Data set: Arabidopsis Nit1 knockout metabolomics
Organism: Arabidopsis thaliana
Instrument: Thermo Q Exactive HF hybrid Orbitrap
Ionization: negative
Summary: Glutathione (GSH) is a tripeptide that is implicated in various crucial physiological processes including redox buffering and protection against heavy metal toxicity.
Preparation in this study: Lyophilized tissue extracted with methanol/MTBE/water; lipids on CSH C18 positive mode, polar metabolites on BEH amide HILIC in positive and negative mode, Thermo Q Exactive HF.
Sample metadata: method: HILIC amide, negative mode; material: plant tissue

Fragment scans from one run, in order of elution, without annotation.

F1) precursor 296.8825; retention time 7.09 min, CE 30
weak (0-10%): 174.8003 176.2293 223.2301 237.0526
medium (10-40%): 196.0285
strong (40-100%): 128.9585

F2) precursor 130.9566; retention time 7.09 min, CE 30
strong (40-100%): 76.6905 91.2388 115.6984 116.5285 118.3981 122.9840

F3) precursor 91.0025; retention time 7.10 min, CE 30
strong (40-100%): 53.7532 65.3887

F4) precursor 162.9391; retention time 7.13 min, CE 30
weak (0-10%): 75.0074
strong (40-100%): 61.9871

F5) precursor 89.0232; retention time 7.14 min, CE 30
weak (0-10%): 51.9431
medium (10-40%): 71.0127
strong (40-100%): 59.0125 89.0231

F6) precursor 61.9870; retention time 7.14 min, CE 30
strong (40-100%): 61.9871

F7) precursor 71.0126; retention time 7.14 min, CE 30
weak (0-10%): 53.0021 60.6915 68.1399 68.9969
strong (40-100%): 71.0126

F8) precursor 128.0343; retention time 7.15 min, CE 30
weak (0-10%): 82.0286
strong (40-100%): 128.0343

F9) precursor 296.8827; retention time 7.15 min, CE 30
weak (0-10%): 53.9930 106.9797
strong (40-100%): 128.9585 196.0280

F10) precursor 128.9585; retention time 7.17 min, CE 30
medium (10-40%): 57.0332 85.0285 99.8990
strong (40-100%): 67.0176

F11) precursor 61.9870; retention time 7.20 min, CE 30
strong (40-100%): 61.9870

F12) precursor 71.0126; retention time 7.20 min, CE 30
weak (0-10%): 51.5478 58.1898 66.1407
strong (40-100%): 71.0126

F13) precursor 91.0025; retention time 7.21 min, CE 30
strong (40-100%): 80.2227

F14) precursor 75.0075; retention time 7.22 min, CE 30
weak (0-10%): 65.8986 69.4491 72.0001 72.9919
strong (40-100%): 75.0075

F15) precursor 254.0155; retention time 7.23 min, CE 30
strong (40-100%): 61.9871

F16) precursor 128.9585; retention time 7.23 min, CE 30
strong (40-100%): 50.7748 56.3333 67.0176 85.0293 93.7349

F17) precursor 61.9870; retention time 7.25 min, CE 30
strong (40-100%): 61.9870

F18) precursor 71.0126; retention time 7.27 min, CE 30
weak (0-10%): 53.0019 53.8749 65.3069
strong (40-100%): 71.0126

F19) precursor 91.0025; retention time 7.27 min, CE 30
strong (40-100%): 50.9974 56.0130 59.9569 60.0272 64.9143 68.0713 69.0098 71.0147 76.0984 86.9751

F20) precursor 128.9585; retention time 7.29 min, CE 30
strong (40-100%): 57.0335 67.0177 94.8964 107.9223 111.9212

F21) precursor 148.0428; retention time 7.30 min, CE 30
strong (40-100%): 54.1374 55.4668 57.0782 60.2797 93.5906

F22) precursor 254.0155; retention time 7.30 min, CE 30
weak (0-10%): 218.4181
strong (40-100%): 61.9871

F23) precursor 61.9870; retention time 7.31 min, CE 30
strong (40-100%): 61.9870

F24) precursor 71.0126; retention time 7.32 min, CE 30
weak (0-10%): 53.0021 59.4845 68.2063 68.4891
strong (40-100%): 71.0126

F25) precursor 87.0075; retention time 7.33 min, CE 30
weak (0-10%): 53.0756 59.0127 72.9920
strong (40-100%): 87.0076

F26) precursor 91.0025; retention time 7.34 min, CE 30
strong (40-100%): 56.9707 57.9428 64.6234 72.8326 88.1152

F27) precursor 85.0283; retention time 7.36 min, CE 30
medium (10-40%): 50.0152 81.9136
strong (40-100%): 55.0176 57.0332 85.0284

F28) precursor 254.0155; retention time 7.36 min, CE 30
weak (0-10%): 218.4767
strong (40-100%): 61.9870

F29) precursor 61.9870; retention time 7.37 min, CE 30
strong (40-100%): 61.9870

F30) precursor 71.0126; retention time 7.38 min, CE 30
weak (0-10%): 63.7854
strong (40-100%): 71.0126

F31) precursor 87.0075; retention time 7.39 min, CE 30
weak (0-10%): 51.8783 59.0124 72.9917 75.5144 76.2212 82.5604 83.6026
strong (40-100%): 87.0076

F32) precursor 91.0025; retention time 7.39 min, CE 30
strong (40-100%): 51.3207 61.0169 71.3496 74.9335 79.6715 83.1588

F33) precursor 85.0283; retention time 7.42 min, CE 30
medium (10-40%): 80.0287
strong (40-100%): 55.0177 57.0334 85.0282

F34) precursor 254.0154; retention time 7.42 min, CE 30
strong (40-100%): 61.9871

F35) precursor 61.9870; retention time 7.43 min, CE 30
strong (40-100%): 61.9870

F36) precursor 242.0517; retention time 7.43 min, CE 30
strong (40-100%): 61.9871

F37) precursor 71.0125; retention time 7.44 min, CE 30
weak (0-10%): 53.0020 57.3203
strong (40-100%): 71.0126

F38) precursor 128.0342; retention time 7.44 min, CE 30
weak (0-10%): 84.0439
strong (40-100%): 128.0343

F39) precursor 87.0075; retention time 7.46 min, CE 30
weak (0-10%): 59.0126 72.9918 78.0061
strong (40-100%): 87.0075

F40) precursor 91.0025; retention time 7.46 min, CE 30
strong (40-100%): 65.6479 68.7044 76.8456

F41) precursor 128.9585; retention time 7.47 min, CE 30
strong (40-100%): 57.0332 67.0178

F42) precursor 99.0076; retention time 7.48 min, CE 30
weak (0-10%): 53.0024 78.9647 96.9749
medium (10-40%): 99.0073
strong (40-100%): 71.0126

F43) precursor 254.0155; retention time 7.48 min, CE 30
strong (40-100%): 61.9870

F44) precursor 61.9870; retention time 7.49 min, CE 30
strong (40-100%): 61.9870

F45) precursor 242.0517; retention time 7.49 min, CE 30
strong (40-100%): 61.9870

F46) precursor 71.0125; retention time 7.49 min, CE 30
weak (0-10%): 50.2006 53.0019 67.0008
strong (40-100%): 71.0126

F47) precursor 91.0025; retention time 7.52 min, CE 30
strong (40-100%): 79.7984 82.3324

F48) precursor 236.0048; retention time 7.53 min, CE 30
medium (10-40%): 142.9977
strong (40-100%): 61.9871

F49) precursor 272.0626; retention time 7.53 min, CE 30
strong (40-100%): 61.9870

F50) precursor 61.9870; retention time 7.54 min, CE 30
strong (40-100%): 61.9870

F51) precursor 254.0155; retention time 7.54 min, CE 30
weak (0-10%): 142.9981
strong (40-100%): 61.9870

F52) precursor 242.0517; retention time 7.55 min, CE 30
strong (40-100%): 61.9870

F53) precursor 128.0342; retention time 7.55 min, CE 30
weak (0-10%): 82.0287
strong (40-100%): 128.0343

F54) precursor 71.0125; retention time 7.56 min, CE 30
weak (0-10%): 53.0020 54.6157 56.2560 68.9972
strong (40-100%): 71.0126

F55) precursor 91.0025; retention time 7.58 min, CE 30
strong (40-100%): 51.2976 53.2878 60.4011 70.8244 84.6132

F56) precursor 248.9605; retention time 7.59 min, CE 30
strong (40-100%): 112.9845

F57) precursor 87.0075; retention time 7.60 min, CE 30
weak (0-10%): 59.0126 72.9918 76.2790
strong (40-100%): 87.0075

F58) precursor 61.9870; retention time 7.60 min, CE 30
strong (40-100%): 61.9870

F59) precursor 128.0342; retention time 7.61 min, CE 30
weak (0-10%): 82.0285
strong (40-100%): 128.0343

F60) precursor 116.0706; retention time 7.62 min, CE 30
weak (0-10%): 71.0348 97.0184
strong (40-100%): 116.0706

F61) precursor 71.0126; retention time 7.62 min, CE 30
weak (0-10%): 54.4883 67.0720 68.5398
strong (40-100%): 71.0126

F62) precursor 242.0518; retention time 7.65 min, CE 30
weak (0-10%): 182.0467
strong (40-100%): 61.9871

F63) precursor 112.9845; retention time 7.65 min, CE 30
weak (0-10%): 55.0176 84.0204
medium (10-40%): 57.0332
strong (40-100%): 85.0283

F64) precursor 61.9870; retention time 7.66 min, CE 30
strong (40-100%): 61.9870

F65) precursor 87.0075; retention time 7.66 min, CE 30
weak (0-10%): 59.0127 72.9919 84.5936
strong (40-100%): 87.0075

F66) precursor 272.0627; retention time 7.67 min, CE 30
strong (40-100%): 61.9870

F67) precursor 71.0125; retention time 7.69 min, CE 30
weak (0-10%): 50.6112 54.2223 65.1894
strong (40-100%): 71.0126

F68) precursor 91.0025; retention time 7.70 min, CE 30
strong (40-100%): 61.1107 64.0357 82.2050 87.5846

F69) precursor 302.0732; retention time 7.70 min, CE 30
strong (40-100%): 61.9870

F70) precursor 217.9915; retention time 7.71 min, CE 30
weak (0-10%): 61.9871 71.0125 72.9917 133.0373 149.0444
medium (10-40%): 115.0026
strong (40-100%): 133.0132

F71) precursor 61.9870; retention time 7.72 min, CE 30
strong (40-100%): 61.9870

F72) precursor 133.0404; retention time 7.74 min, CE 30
weak (0-10%): 89.0234
medium (10-40%): 72.9920
strong (40-100%): 71.0126 115.0026

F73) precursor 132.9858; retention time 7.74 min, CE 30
weak (0-10%): 89.0233
medium (10-40%): 72.9919
strong (40-100%): 71.0126 115.0026

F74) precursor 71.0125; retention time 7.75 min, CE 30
weak (0-10%): 52.5913 55.4413 60.1436
strong (40-100%): 71.0126

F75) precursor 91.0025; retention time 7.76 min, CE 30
strong (40-100%): 53.8020 67.8511 79.0620 87.3053

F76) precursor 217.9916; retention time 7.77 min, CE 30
weak (0-10%): 61.9869 71.0125 72.9918 133.0433
medium (10-40%): 115.0026
strong (40-100%): 133.0132

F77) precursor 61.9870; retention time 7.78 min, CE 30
strong (40-100%): 61.9870

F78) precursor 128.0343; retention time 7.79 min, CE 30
weak (0-10%): 64.7368
strong (40-100%): 128.0343

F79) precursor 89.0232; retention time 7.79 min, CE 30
weak (0-10%): 52.9485 71.0126
medium (10-40%): 59.0127
strong (40-100%): 89.0233

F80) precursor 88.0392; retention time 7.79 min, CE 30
weak (0-10%): 67.3571 83.3005
strong (40-100%): 88.0392

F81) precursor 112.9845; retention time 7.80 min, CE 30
strong (40-100%): 61.6561 69.1554 73.8294 85.0279

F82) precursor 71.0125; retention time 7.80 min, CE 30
weak (0-10%): 51.7931 58.0423 62.7870
medium (10-40%): 50.5300
strong (40-100%): 71.0125

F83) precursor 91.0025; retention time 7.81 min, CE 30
strong (40-100%): 55.4073 60.2043 63.9599 65.5445

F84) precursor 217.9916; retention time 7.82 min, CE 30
weak (0-10%): 61.9870 71.0125 72.9919
medium (10-40%): 115.0026
strong (40-100%): 133.0132

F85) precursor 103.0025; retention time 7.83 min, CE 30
medium (10-40%): 54.2782 73.8748
strong (40-100%): 59.0126

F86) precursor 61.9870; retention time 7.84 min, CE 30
strong (40-100%): 61.9870

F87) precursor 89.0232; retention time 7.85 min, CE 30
weak (0-10%): 71.9986
medium (10-40%): 59.0126 71.0125
strong (40-100%): 89.0231

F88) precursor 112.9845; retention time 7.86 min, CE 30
strong (40-100%): 60.7716 85.0282

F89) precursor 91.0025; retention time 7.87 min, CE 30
strong (40-100%): 52.1377 68.7447 72.9092 74.1960

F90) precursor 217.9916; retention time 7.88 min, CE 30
weak (0-10%): 61.9871 71.0125 72.9918
medium (10-40%): 115.0026
strong (40-100%): 133.0132

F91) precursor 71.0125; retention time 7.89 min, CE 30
weak (0-10%): 56.2711 65.2181
medium (10-40%): 60.7817
strong (40-100%): 71.0125

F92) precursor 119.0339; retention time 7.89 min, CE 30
medium (10-40%): 57.1601 61.5089 62.5493 87.7575
strong (40-100%): 119.0338

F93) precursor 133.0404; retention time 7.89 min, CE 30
weak (0-10%): 89.0232
medium (10-40%): 72.9919
strong (40-100%): 71.0126 115.0026

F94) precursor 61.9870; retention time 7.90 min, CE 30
strong (40-100%): 61.9870

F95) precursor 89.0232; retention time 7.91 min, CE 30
weak (0-10%): 52.4311 74.0064
medium (10-40%): 59.0126
strong (40-100%): 89.0232

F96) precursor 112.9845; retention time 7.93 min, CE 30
strong (40-100%): 58.4809 85.0283 100.2030

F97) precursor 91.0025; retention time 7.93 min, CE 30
strong (40-100%): 63.1859

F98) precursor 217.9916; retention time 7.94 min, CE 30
weak (0-10%): 61.9871 71.0125
medium (10-40%): 115.0026
strong (40-100%): 133.0132

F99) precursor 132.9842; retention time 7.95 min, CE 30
weak (0-10%): 89.0232
medium (10-40%): 72.9918
strong (40-100%): 71.0126 115.0026

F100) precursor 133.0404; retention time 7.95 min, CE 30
weak (0-10%): 89.0233
medium (10-40%): 72.9918
strong (40-100%): 71.0126 115.0026
